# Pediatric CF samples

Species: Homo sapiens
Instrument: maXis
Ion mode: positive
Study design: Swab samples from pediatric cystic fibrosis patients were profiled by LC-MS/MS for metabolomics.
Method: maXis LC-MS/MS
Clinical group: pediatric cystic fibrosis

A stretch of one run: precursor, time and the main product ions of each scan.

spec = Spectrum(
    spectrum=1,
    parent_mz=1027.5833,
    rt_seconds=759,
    ions=[(365.1328, 999), (366.1372, 225), (367.1420, 38), (685.4346, 111), (685.5416, 21), (686.4358, 23)]
)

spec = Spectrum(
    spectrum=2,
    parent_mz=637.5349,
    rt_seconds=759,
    ions=[(109.1086, 71), (160.1152, 52), (163.1140, 63), (196.1291, 69), (197.1304, 85), (199.1552, 59), (225.1138, 87), (226.9590, 153), (251.1735, 53), (267.1569, 56), (280.1939, 58), (300.1648, 54), (311.2929, 58), (325.1970, 392), (326.1736, 59), (327.1960, 104), (337.1054, 178), (339.2683, 52), (355.2610, 55), (364.9749, 61), (365.1417, 102), (409.2856, 68), (419.8746, 51), (513.3884, 53), (554.8622, 59), (602.4290, 56), (635.5346, 356), (637.5334, 999)]
)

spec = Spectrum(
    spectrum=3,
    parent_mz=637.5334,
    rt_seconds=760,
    ions=[(99.0438, 54), (123.0758, 53), (143.0768, 69), (151.1100, 60), (157.0986, 58), (175.1381, 52), (181.1258, 79), (203.1720, 58), (226.9482, 53), (262.2463, 59), (283.2626, 235), (284.2687, 95), (321.1948, 56), (325.2133, 87), (326.2176, 64), (327.1973, 65), (337.1034, 223), (338.1049, 84), (353.2727, 62), (365.1341, 85), (409.7645, 73), (411.3454, 53), (425.1708, 56), (436.0302, 53), (438.2817, 63), (634.5292, 53), (635.5209, 233), (637.5369, 999)]
)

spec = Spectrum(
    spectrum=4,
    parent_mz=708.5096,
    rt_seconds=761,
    ions=[(149.1575, 40), (151.1141, 65), (167.1034, 48), (183.1001, 47), (215.1467, 40), (217.1221, 38), (226.9465, 66), (267.1536, 42), (277.1822, 40), (283.2583, 41), (361.2374, 44), (365.1340, 999), (366.1397, 310), (379.2472, 41), (425.3092, 48), (439.2022, 51), (495.2685, 238), (496.2671, 123), (551.3274, 325), (552.3301, 76), (607.3930, 390), (608.3934, 139), (663.4493, 308), (663.5970, 39), (664.4634, 159), (665.4474, 43), (705.5631, 130), (706.5733, 95)]
)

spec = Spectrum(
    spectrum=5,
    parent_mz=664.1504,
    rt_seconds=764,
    ions=[(109.1003, 217), (162.1324, 129), (175.1435, 265), (181.1168, 160), (215.1398, 155), (291.2178, 126), (311.2923, 163), (331.2023, 152), (351.2293, 161), (352.2415, 130), (365.1395, 369), (380.2419, 218), (390.2545, 121), (439.2024, 180), (447.2933, 279), (467.3045, 122), (495.2610, 999), (496.2706, 157), (551.3281, 726), (552.3370, 226), (554.3538, 142), (563.3682, 232), (607.3901, 159), (621.4344, 189), (622.4203, 163), (661.5243, 215), (662.4947, 178), (662.5348, 195)]
)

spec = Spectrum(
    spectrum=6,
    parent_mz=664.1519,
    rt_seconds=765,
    ions=[(149.1368, 253), (215.1391, 331), (226.1464, 230), (226.9502, 443), (233.1685, 304), (244.1636, 224), (258.9089, 250), (289.2515, 248), (302.2042, 264), (309.3271, 282), (312.2998, 371), (313.2080, 369), (325.1985, 297), (345.2404, 467), (365.1335, 413), (467.3227, 404), (505.3685, 212), (551.3259, 660), (552.3313, 483), (554.3724, 313), (607.3917, 986), (608.3947, 999), (621.4107, 268), (622.4247, 228), (660.5084, 273), (660.6049, 230), (661.5292, 516), (662.5264, 304)]
)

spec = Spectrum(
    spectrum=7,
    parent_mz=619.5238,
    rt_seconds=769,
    ions=[(85.0657, 21), (107.0839, 17), (133.0818, 16), (133.0952, 18), (151.1090, 14), (161.1328, 16), (215.1817, 20), (226.0630, 16), (233.2012, 13), (235.1330, 14), (256.2418, 13), (256.9217, 13), (262.2477, 15), (276.0874, 18), (281.2486, 14), (283.2644, 29), (304.1973, 16), (309.2742, 21), (310.2784, 33), (311.1938, 15), (311.2915, 142), (313.3037, 15), (333.2010, 27), (346.0440, 14), (353.2546, 14), (365.1362, 24), (617.5023, 26), (619.5233, 999)]
)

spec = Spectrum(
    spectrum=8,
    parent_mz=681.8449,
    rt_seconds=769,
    ions=[(115.0737, 51), (117.0906, 117), (157.1214, 55), (166.1262, 69), (175.1324, 244), (186.1223, 49), (215.1455, 47), (233.1745, 182), (291.2140, 132), (337.1033, 352), (338.1069, 117), (349.2566, 39), (365.1346, 999), (366.1374, 286), (389.2481, 89), (447.2941, 150), (483.3500, 39), (505.3314, 100), (551.3207, 42), (561.3662, 38), (563.3755, 83), (607.3917, 107), (608.3896, 75), (621.4219, 88), (663.4467, 195), (664.4525, 90), (679.4609, 118), (679.5327, 48)]
)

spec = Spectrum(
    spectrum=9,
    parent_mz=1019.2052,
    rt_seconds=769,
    ions=[(99.0807, 153), (115.0768, 170), (117.0960, 233), (157.1207, 187), (175.1311, 329), (215.1449, 388), (226.9498, 136), (233.1723, 339), (244.1642, 147), (264.1767, 162), (273.1992, 163), (309.2225, 165), (310.2412, 123), (447.2946, 125), (563.3777, 197), (572.8874, 119), (622.4293, 124), (679.4634, 165), (737.5034, 186), (739.5038, 126), (795.5312, 261), (911.6144, 122), (1015.2407, 123), (1015.7158, 231), (1016.2266, 930), (1016.7317, 999), (1017.2261, 597), (1019.2114, 989)]
)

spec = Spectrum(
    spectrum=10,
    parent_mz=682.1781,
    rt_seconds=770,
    ions=[(115.0749, 70), (117.0904, 193), (137.1062, 46), (157.1181, 35), (175.1328, 230), (197.1162, 38), (215.1445, 52), (233.1736, 129), (244.1624, 37), (291.2135, 99), (337.1034, 400), (338.1042, 108), (365.1344, 999), (366.1358, 225), (389.2504, 90), (447.2937, 140), (467.3105, 45), (505.3321, 79), (551.3216, 43), (563.3778, 85), (564.3719, 44), (607.3846, 62), (621.4126, 115), (663.4540, 125), (664.4613, 68), (679.4575, 97), (679.5259, 37), (680.4576, 35)]
)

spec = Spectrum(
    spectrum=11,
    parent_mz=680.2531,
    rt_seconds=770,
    ions=[(108.0857, 25), (115.0698, 23), (117.0886, 47), (175.1327, 112), (215.1597, 25), (233.1771, 28), (337.1028, 498), (338.1070, 99), (365.1348, 999), (366.1397, 285), (367.1408, 30), (389.2518, 80), (439.1979, 31), (447.2957, 43), (467.3116, 27), (495.2670, 131), (496.2711, 40), (505.3349, 62), (525.3535, 27), (551.3264, 113), (552.3389, 68), (563.3774, 34), (607.3891, 112), (608.3845, 39), (621.4175, 57), (622.4141, 22), (663.4528, 67), (677.5587, 36)]
)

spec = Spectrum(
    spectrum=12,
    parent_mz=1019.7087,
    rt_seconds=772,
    ions=[(99.0787, 111), (115.0706, 102), (117.0896, 252), (157.1215, 112), (175.1329, 153), (186.1191, 88), (218.1876, 85), (244.1636, 91), (273.1840, 149), (302.2070, 120), (360.2480, 92), (389.2771, 92), (389.7670, 151), (447.2856, 77), (563.3755, 82), (621.4177, 73), (679.4695, 129), (737.4883, 77), (796.5752, 76), (854.6135, 86), (911.6337, 111), (1015.2563, 79), (1015.7486, 126), (1016.2361, 374), (1016.7294, 999), (1017.2304, 470), (1017.7316, 504), (1019.7161, 430)]
)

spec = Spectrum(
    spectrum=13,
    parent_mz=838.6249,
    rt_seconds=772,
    ions=[(117.0900, 247), (175.1311, 431), (177.1187, 111), (197.1131, 84), (215.1656, 102), (233.1785, 291), (255.1576, 134), (291.2132, 118), (311.2946, 184), (343.2419, 87), (362.9268, 116), (395.3641, 99), (428.2920, 104), (447.2856, 144), (467.3056, 132), (496.3474, 99), (497.3338, 107), (506.3566, 86), (509.3697, 85), (522.8735, 100), (610.4146, 84), (737.5000, 119), (790.5720, 91), (795.5387, 124), (834.7148, 92), (835.6656, 245), (836.7079, 345), (838.6339, 999)]
)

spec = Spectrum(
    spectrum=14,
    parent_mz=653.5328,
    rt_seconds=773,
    ions=[(256.2331, 27), (337.1028, 999), (338.1075, 271), (339.1083, 47), (651.5505, 113), (653.5311, 373)]
)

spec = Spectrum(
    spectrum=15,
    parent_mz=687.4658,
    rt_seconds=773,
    ions=[(99.0822, 154), (117.0892, 277), (157.1226, 309), (175.1325, 311), (186.1221, 197), (233.1749, 478), (313.1966, 209), (371.2324, 162), (380.2384, 221), (389.2502, 351), (409.2667, 406), (409.7661, 316), (438.2839, 330), (438.7842, 257), (447.2900, 651), (448.2936, 176), (495.3298, 159), (496.3276, 236), (496.8236, 213), (505.3338, 388), (563.3759, 383), (564.3769, 168), (621.4186, 351), (622.4324, 187), (679.4590, 408), (680.4601, 262), (685.4348, 816), (687.4715, 999)]
)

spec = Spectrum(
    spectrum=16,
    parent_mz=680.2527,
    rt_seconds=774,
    ions=[(99.0792, 22), (115.0744, 50), (117.0921, 69), (157.1183, 63), (175.1318, 68), (176.1357, 26), (215.1460, 31), (233.1749, 79), (291.2097, 22), (309.2258, 24), (337.1034, 519), (338.1082, 85), (339.1083, 31), (365.1351, 999), (366.1402, 240), (367.1417, 30), (389.2499, 58), (425.2977, 20), (447.2902, 78), (495.2630, 20), (505.3347, 82), (506.3286, 22), (551.3232, 37), (552.3263, 35), (563.3770, 110), (607.3845, 31), (621.4162, 81)]
)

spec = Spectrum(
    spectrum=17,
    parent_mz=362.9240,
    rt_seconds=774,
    ions=[(105.0331, 891), (106.0367, 224), (158.9409, 67), (158.9651, 60), (163.0742, 999), (164.0772, 161), (243.0961, 88), (325.1969, 47), (360.2594, 43), (360.2866, 46), (361.1426, 45), (361.2146, 45)]
)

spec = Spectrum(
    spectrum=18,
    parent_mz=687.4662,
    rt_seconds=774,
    ions=[(99.0788, 242), (117.0906, 459), (175.1318, 563), (186.1226, 544), (215.1445, 287), (233.1748, 462), (267.1746, 258), (273.1816, 374), (291.2185, 370), (313.1999, 358), (351.2193, 222), (380.2438, 301), (389.2511, 683), (409.2659, 422), (438.2869, 340), (447.2916, 594), (467.3008, 331), (496.3267, 457), (505.3363, 502), (525.3432, 301), (563.3753, 400), (621.4237, 455), (679.4607, 707), (680.4671, 315), (685.4329, 483), (685.4937, 304), (685.5356, 270), (687.4667, 999)]
)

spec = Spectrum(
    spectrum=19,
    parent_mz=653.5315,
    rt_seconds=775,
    ions=[(256.2300, 21), (317.1736, 34), (337.1033, 999), (338.1051, 225), (339.1095, 22), (651.5446, 90), (653.5330, 170)]
)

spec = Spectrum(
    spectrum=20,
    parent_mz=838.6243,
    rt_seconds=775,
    ions=[(99.0772, 260), (115.0750, 585), (117.0899, 999), (157.1193, 540), (160.1390, 250), (175.1350, 623), (176.1342, 273), (215.1438, 236), (226.9495, 247), (233.1757, 721), (248.1598, 231), (262.1923, 247), (273.1881, 402), (279.1964, 356), (311.2937, 506), (389.2506, 345), (409.2684, 217), (430.9095, 242), (448.3296, 274), (505.3233, 359), (563.3798, 438), (583.8909, 357), (679.4531, 300), (834.7096, 235), (835.6097, 292), (835.6580, 330), (836.6193, 419), (836.7084, 906)]
)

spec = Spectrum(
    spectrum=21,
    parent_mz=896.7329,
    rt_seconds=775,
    ions=[(89.0595, 105), (107.0894, 145), (186.1323, 123), (217.1146, 113), (226.9481, 145), (227.1663, 107), (253.1948, 110), (262.1866, 107), (283.2626, 999), (283.3302, 120), (284.2616, 312), (291.2149, 112), (293.2051, 124), (443.3276, 109), (467.8227, 100), (485.3131, 98), (524.3507, 108), (525.3430, 113), (554.8630, 105), (591.8909, 100), (612.9571, 128), (697.5090, 155), (838.6408, 134), (893.6530, 207), (893.6949, 319), (894.6689, 296), (894.7186, 184), (896.7296, 506)]
)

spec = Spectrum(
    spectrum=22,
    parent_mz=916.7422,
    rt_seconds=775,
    ions=[(145.1015, 81), (175.1283, 98), (206.1456, 98), (215.1978, 85), (226.9547, 123), (255.1812, 71), (270.9685, 67), (287.2040, 68), (298.9714, 79), (309.2769, 999), (310.2794, 194), (365.1331, 123), (419.2578, 69), (435.2743, 102), (478.8507, 73), (541.4182, 68), (570.4476, 76), (575.5047, 91), (629.5261, 73), (631.4659, 96), (779.5709, 70), (853.5977, 69), (854.5945, 69), (911.6604, 86), (913.6750, 223), (913.7339, 72), (913.7726, 84), (914.6682, 277)]
)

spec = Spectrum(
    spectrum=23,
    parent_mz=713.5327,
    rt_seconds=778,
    ions=[(100.1175, 76), (153.1217, 77), (156.1094, 87), (170.1278, 85), (177.1271, 97), (189.1162, 71), (193.1288, 72), (205.0323, 139), (251.0377, 101), (329.2105, 81), (366.1351, 79), (383.3154, 91), (401.1460, 65), (401.2284, 999), (402.2297, 100), (403.2451, 143), (411.3408, 76), (412.3511, 100), (427.2759, 70), (431.2809, 64), (643.4917, 63), (648.5475, 71), (687.1154, 112), (687.4700, 82), (687.8264, 94), (710.5708, 106), (711.5771, 287), (713.5379, 514)]
)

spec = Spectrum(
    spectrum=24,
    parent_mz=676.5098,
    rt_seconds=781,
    ions=[(108.0892, 23), (145.1011, 22), (157.1211, 46), (175.1329, 66), (226.9487, 24), (233.1777, 45), (281.2490, 24), (284.2640, 24), (291.2214, 22), (309.2778, 22), (337.1048, 524), (338.1043, 35), (361.2332, 54), (365.1359, 999), (366.1410, 145), (438.2848, 21), (447.3077, 26), (505.3405, 60), (563.3725, 32), (621.4228, 35), (663.4530, 27), (673.4724, 25), (673.5417, 63), (674.5533, 70)]
)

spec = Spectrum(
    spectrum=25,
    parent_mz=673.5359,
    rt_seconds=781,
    ions=[(107.0624, 76), (159.0832, 166), (175.1302, 83), (201.1589, 88), (221.1831, 79), (233.1716, 100), (299.2328, 81), (307.2710, 92), (309.2802, 368), (310.2929, 149), (321.2713, 84), (321.9241, 94), (343.2193, 85), (359.2069, 82), (359.2388, 81), (361.2325, 999), (362.2475, 147), (363.2375, 94), (365.1292, 160), (367.3535, 120), (374.2540, 89), (387.2445, 280), (389.2638, 80), (390.2462, 77), (505.3265, 79), (563.3665, 81), (671.5161, 301), (673.5334, 658)]
)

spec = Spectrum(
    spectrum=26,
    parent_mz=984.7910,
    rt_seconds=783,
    ions=[(107.0901, 101), (133.0865, 126), (145.0709, 190), (163.0815, 127), (165.0745, 81), (176.0863, 102), (177.1095, 243), (207.1023, 266), (221.1402, 162), (223.0595, 106), (265.1635, 160), (281.1308, 94), (283.2633, 895), (284.2672, 137), (307.1623, 95), (353.2227, 94), (415.3384, 87), (427.2403, 96), (445.3301, 100), (613.5131, 79), (616.4052, 94), (689.4156, 135), (716.6013, 97), (776.5669, 79), (779.6423, 96), (982.4827, 86), (982.7374, 282), (984.7963, 999)]
)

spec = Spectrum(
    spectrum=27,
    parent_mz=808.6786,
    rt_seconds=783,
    ions=[(87.0444, 85), (147.1183, 119), (155.1013, 89), (177.1121, 104), (177.1707, 91), (197.1241, 126), (213.1640, 79), (223.0910, 91), (226.9520, 93), (233.0214, 79), (245.1428, 81), (283.2609, 999), (284.2697, 95), (299.2411, 84), (323.3098, 102), (333.1980, 90), (367.3575, 124), (411.2769, 83), (448.2962, 80), (491.3542, 85), (497.3361, 95), (523.3767, 111), (523.4142, 85), (607.5358, 88), (804.8893, 86), (805.6532, 165), (806.6104, 131), (808.6697, 359)]
)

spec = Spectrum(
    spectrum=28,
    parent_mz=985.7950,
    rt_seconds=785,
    ions=[(89.0575, 84), (104.0054, 87), (123.0421, 97), (133.0850, 175), (134.0883, 68), (147.0441, 72), (149.0488, 96), (163.0808, 116), (165.0697, 72), (177.1156, 91), (203.1300, 70), (227.2335, 134), (249.0728, 70), (259.1459, 75), (283.2622, 999), (284.2736, 124), (294.9429, 71), (362.9216, 73), (499.4327, 71), (732.5305, 111), (781.6093, 81), (785.0756, 72), (851.6530, 72), (982.7089, 116), (983.0020, 117), (983.7665, 94), (983.8217, 72), (985.7966, 343)]
)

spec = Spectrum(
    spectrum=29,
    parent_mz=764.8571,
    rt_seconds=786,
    ions=[(99.0783, 301), (117.0890, 416), (157.1205, 169), (175.1333, 400), (186.1245, 253), (215.1418, 231), (233.1710, 519), (244.1640, 180), (380.7466, 194), (389.2545, 408), (438.2859, 298), (445.2914, 171), (447.2947, 509), (467.3104, 302), (496.8229, 199), (505.3354, 249), (525.8476, 202), (554.3642, 333), (563.3816, 250), (583.3898, 217), (603.4222, 194), (621.4171, 404), (679.4533, 205), (737.5015, 438), (761.5708, 387), (762.5519, 193), (762.5796, 194), (764.8546, 999)]
)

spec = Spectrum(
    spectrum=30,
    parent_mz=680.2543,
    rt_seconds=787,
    ions=[(115.0753, 22), (117.0907, 44), (157.1209, 23), (175.1328, 28), (233.1739, 25), (337.1037, 510), (338.1063, 92), (365.1353, 999), (366.1387, 280), (367.1401, 63), (389.2474, 28), (447.2935, 36), (505.3336, 40), (563.3775, 43), (621.4180, 34)]
)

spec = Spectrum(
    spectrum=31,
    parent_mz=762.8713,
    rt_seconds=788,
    ions=[(115.0736, 563), (117.0892, 707), (157.1191, 939), (175.1329, 999), (184.0719, 444), (186.1223, 506), (226.9505, 317), (233.1750, 972), (244.1673, 470), (247.8289, 300), (331.2249, 350), (380.2437, 334), (389.2504, 725), (398.7710, 297), (409.2655, 500), (438.2892, 585), (447.2938, 649), (467.3107, 523), (467.8120, 411), (505.3342, 853), (525.3533, 356), (554.3750, 385), (563.3768, 779), (621.4182, 820), (679.4553, 683), (737.4985, 476), (738.5027, 422), (759.5574, 344)]
)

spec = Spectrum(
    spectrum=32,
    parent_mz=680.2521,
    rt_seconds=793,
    ions=[(117.0905, 40), (216.9227, 32), (337.1031, 533), (338.1083, 86), (365.1347, 999), (366.1381, 278), (367.1370, 28)]
)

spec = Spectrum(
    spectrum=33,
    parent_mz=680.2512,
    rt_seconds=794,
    ions=[(337.1025, 439), (338.1078, 86), (365.1345, 999), (366.1375, 220), (367.1385, 28), (505.3343, 25)]
)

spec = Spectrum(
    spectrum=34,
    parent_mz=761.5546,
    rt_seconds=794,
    ions=[(115.0773, 112), (157.1203, 100), (175.1325, 225), (184.0746, 999), (185.0703, 139), (226.9536, 421), (267.1742, 126), (291.2137, 97), (321.9157, 111), (352.8985, 130), (354.8801, 96), (361.0176, 102), (362.9264, 126), (397.3838, 98), (420.8853, 277), (422.8776, 182), (430.9073, 155), (434.8924, 97), (439.2817, 93), (448.2980, 119), (465.3396, 169), (488.8686, 159), (490.8610, 143), (575.5115, 123), (577.5153, 131), (624.8527, 132), (758.5579, 138), (759.5633, 205)]
)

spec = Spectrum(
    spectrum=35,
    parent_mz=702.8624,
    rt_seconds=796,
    ions=[(93.0744, 53), (97.0683, 73), (121.1007, 65), (135.1147, 56), (137.1333, 55), (158.9625, 205), (184.0757, 97), (223.2100, 50), (226.9506, 999), (271.8905, 52), (280.2708, 76), (294.9414, 72), (337.2678, 53), (339.2981, 162), (362.9281, 475), (364.2509, 50), (365.1353, 543), (365.2378, 68), (387.2620, 66), (422.8882, 74), (430.9082, 69), (504.8495, 57), (504.9576, 73), (560.5066, 62), (561.5109, 71), (563.5147, 50), (601.2300, 62), (700.4914, 62)]
)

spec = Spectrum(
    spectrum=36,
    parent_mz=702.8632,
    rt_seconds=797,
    ions=[(90.9726, 52), (98.0624, 61), (121.1021, 70), (137.1336, 66), (157.1242, 80), (158.9635, 119), (175.1698, 70), (184.0699, 127), (217.9282, 75), (226.9506, 999), (233.1878, 62), (234.2295, 56), (266.2823, 66), (313.2761, 53), (318.1356, 63), (339.2869, 315), (350.2094, 56), (362.9244, 132), (364.2671, 57), (365.1328, 675), (386.9674, 66), (387.1412, 50), (409.7944, 61), (420.8672, 52), (430.9140, 253), (495.8351, 61), (601.7910, 66), (649.5867, 57)]
)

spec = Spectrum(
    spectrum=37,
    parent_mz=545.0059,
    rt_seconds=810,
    ions=[(133.9750, 56), (149.0621, 65), (179.0052, 73), (197.0117, 58), (215.0182, 88), (228.9270, 88), (233.0857, 59), (250.9365, 134), (267.0526, 121), (268.9161, 71), (271.8839, 65), (285.0577, 56), (294.8440, 62), (302.8164, 105), (329.0896, 56), (337.1031, 999), (337.1716, 60), (338.1002, 100), (357.3899, 65), (365.8402, 60), (371.0930, 78), (379.9863, 60), (399.0737, 267), (400.0846, 91), (409.8476, 75), (417.0770, 201), (462.7520, 67), (478.8084, 65)]
)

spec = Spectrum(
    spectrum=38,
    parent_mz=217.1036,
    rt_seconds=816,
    ions=[(92.8984, 104), (95.0494, 72), (102.9504, 68), (105.0356, 190), (105.0571, 102), (106.0363, 61), (115.9783, 66), (128.9525, 53), (129.9767, 72), (131.9766, 82), (134.0189, 123), (151.9380, 71), (156.0738, 54), (158.9236, 62), (158.9759, 74), (160.9906, 61), (161.0147, 68), (170.9697, 70), (173.0396, 57), (179.0023, 88), (181.0697, 60), (184.0050, 54), (193.9670, 54), (197.0128, 264), (200.9668, 59), (207.0401, 62), (212.9032, 91), (215.0205, 999)]
)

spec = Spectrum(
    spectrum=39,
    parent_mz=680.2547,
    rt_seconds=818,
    ions=[(125.0313, 44), (139.0791, 59), (243.1002, 53), (337.0599, 91), (337.1047, 499), (338.1085, 154), (355.1834, 69), (365.0874, 76), (365.1339, 999), (365.2036, 81), (366.1394, 94), (367.1403, 90), (377.7590, 43), (390.8517, 56), (439.1912, 36), (472.7785, 57), (514.9091, 36), (565.6284, 49), (576.8741, 38), (578.6716, 36), (584.2520, 73), (602.7374, 56), (643.2185, 56), (649.0942, 79)]
)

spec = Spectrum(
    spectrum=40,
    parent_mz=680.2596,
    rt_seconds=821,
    ions=[(74.9332, 44), (195.0072, 40), (231.0671, 58), (235.7995, 41), (237.0889, 39), (243.1157, 63), (288.9428, 34), (337.1030, 482), (338.1061, 212), (339.1165, 41), (365.1332, 999), (366.1382, 161), (383.0822, 66), (388.9271, 35), (407.0294, 40), (512.1075, 54), (516.7845, 43), (549.6876, 66), (562.9875, 38), (570.6564, 46), (570.7258, 50), (582.6884, 36), (622.7146, 44), (634.6660, 67)]
)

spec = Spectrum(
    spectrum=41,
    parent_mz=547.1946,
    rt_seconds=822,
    ions=[(115.9590, 181), (132.9899, 71), (133.9731, 50), (167.9323, 98), (202.9593, 51), (272.0161, 52), (295.0408, 58), (304.0572, 56), (318.9270, 56), (337.1049, 999), (338.0158, 48), (338.1079, 228), (339.1095, 83), (352.8230, 45), (386.8581, 75), (397.0145, 61), (417.0895, 165), (444.7967, 42), (447.8214, 44), (466.7808, 78), (470.9806, 74), (473.8740, 67), (512.1427, 52), (512.7516, 47), (519.0162, 63), (527.8544, 45), (528.7307, 43), (541.4178, 59)]
)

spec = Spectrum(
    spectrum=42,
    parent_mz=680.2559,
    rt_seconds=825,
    ions=[(137.9820, 33), (300.8384, 45), (337.1022, 501), (338.1097, 106), (339.1160, 28), (365.1348, 999), (365.2188, 35), (366.0973, 38), (366.1354, 134), (366.1766, 31), (366.8529, 28), (366.9756, 26), (367.1474, 38), (377.7888, 30), (404.9955, 25), (427.0860, 26), (453.7227, 31), (460.7509, 26), (468.9807, 37), (484.7910, 26), (485.7025, 25), (486.7199, 29), (487.7271, 27), (580.7475, 34), (598.9756, 27), (626.7054, 31), (649.3610, 42), (650.8821, 38)]
)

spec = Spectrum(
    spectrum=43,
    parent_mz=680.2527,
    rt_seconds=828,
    ions=[(163.0756, 22), (243.0886, 44), (300.8889, 23), (337.1035, 573), (337.1971, 24), (338.1055, 87), (365.1350, 999), (366.1408, 404), (379.0881, 36), (380.8155, 22), (387.0602, 30), (490.7848, 23), (505.0763, 24), (538.7350, 28), (551.9404, 28), (570.3279, 23), (586.0657, 30), (609.3308, 36), (617.3410, 42), (638.7378, 23)]
)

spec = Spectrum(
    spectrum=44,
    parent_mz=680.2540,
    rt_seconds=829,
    ions=[(163.0765, 31), (191.1075, 31), (302.8771, 28), (336.9086, 23), (337.1024, 352), (337.1678, 25), (338.1027, 68), (339.1061, 23), (365.1342, 999), (366.1369, 248), (375.0006, 37), (392.9874, 23), (408.9560, 22), (421.9570, 30), (439.1205, 22), (439.4325, 30), (471.0336, 31), (484.7997, 21), (502.7284, 20), (521.9794, 44), (522.0314, 36), (532.9004, 24), (546.7754, 20), (547.7084, 26), (567.2131, 27), (590.6971, 24)]
)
